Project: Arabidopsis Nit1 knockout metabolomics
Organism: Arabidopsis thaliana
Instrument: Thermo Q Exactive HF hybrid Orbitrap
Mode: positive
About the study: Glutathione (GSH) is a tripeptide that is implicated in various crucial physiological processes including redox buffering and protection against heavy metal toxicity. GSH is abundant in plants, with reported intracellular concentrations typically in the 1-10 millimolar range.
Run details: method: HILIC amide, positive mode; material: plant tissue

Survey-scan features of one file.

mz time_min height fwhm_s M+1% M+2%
234.134 0.98 1.6e6 2 12 -
309.127 0.98 1.5e6 2 - -
177.149 0.98 1.5e6 2 - -
179.064 0.98 1.4e6 2 - -
376.306 0.98 1.0e6 2 - -
197.118 0.99 1.0e6 3 12 -
228.087 1.00 8.3e5 2 - -
225.149 1.00 8.3e5 3 14 -
131.107 1.01 7.0e6 2 7 -
73.065 1.01 5.6e6 2 - -
291.080 1.01 5.4e6 2 13 -
146.064 1.01 3.6e6 8 - -
305.096 1.01 3.2e6 2 - -
201.066 1.01 2.8e6 2 13 -
225.978 1.01 1.5e6 2 - -
329.036 1.01 9.1e5 2 - -
554.515 1.01 8.5e5 2 - -
116.053 1.01 8.4e5 1 - -
248.114 1.02 2.1e6 2 - -
258.134 1.02 1.8e6 2 - -
149.060 1.02 1.2e6 2 - -
117.091 1.02 9.3e5 2 - -
211.097 1.02 9.3e5 2 - -
109.101 1.02 9.2e5 2 - -
180.160 1.02 4.0e6 2 9 -
107.070 1.02 1.9e6 4 - -
272.054 1.03 4.3e6 2 8 12
170.100 1.03 3.9e6 2 - -
256.080 1.03 3.8e6 2 9 9
432.238 1.03 1.2e6 2 28 -
415.212 1.03 9.4e5 2 28 -
279.156 1.04 6.0e6 2 11 9
273.124 1.04 2.6e6 2 14 -
404.241 1.04 1.3e6 1 - -
238.090 1.04 9.2e5 2 - -
453.174 1.05 6.1e6 2 23 -
239.128 1.05 3.8e6 2 18 -
160.076 1.05 3.8e6 2 - -
256.155 1.05 2.4e6 2 - -
118.065 1.05 1.9e6 3 - -
214.180 1.05 1.6e6 2 - -
279.094 1.05 1.5e6 2 - -
146.060 1.05 1.1e6 2 - -
593.276 1.05 9.7e5 2 - -
166.144 1.05 3.7e6 2 - -
265.140 1.05 2.9e6 2 - -
439.158 1.05 2.4e6 2 - -
156.084 1.05 2.3e6 2 - -
297.064 1.05 2.0e6 2 - -
281.090 1.05 1.4e6 2 - -
242.065 1.05 1.3e6 2 - -
258.039 1.05 1.2e6 2 - -
89.060 1.05 1.1e6 4 - -
183.102 1.05 1.0e6 2 - -
243.996 1.06 1.8e6 2 - -
216.142 1.06 1.4e6 2 - -
200.165 1.06 1.2e6 2 - -
176.071 1.06 8.8e5 2 - -
142.123 1.07 1.7e6 2 - -
173.165 1.07 1.4e6 2 - -
118.065 1.08 2.0e6 13 - -
172.097 1.08 1.1e6 3 - -
224.108 1.08 4.5e6 3 11 -
247.184 1.08 4.5e6 2 - -
240.082 1.08 3.7e6 2 10 -
138.128 1.08 3.0e6 2 - -
251.186 1.08 2.2e6 2 17 -
114.092 1.08 1.7e6 3 - -
193.051 1.09 2.4e6 2 - -
237.109 1.09 2.1e6 2 - -
133.068 1.09 1.8e6 2 - -
214.033 1.09 1.2e6 2 - -
369.080 1.10 2.4e6 2 - -
92.037 1.10 1.4e6 2 - -
205.098 1.10 2.6e6 2 - -
98.060 1.10 2.3e6 2 - -
135.102 1.10 1.5e6 2 - -
111.092 1.10 1.4e6 3 - -
223.094 1.11 3.3e6 3 7 9
118.069 1.11 3.3e6 3 - -
200.018 1.11 2.9e6 2 - -
210.093 1.11 2.3e6 2 - -
182.027 1.11 1.9e6 3 - -
226.067 1.11 1.6e6 2 - -
115.037 1.11 1.6e6 2 - -
195.063 1.11 1.4e6 2 - -
63.998 1.11 1.0e6 3 - -
607.293 1.12 5.0e6 2 39 5
117.102 1.12 2.5e6 3 - -
130.065 1.12 2.3e6 3 - -
215.992 1.12 1.7e6 3 - -
124.112 1.12 1.3e6 2 - -
233.169 1.12 1.1e6 2 - -
105.037 1.12 1.0e6 2 - -
371.092 1.12 9.3e5 2 - -
164.020 1.13 4.9e6 3 - -
172.133 1.13 3.4e6 3 - -
180.069 1.14 6.2e6 2 - -
80.050 1.14 4.2e6 2 6 -
117.091 1.14 1.9e6 2 - -
